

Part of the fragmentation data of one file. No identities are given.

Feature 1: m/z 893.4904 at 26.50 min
strong (>30%): 893.491
weak (<5%): 875.478
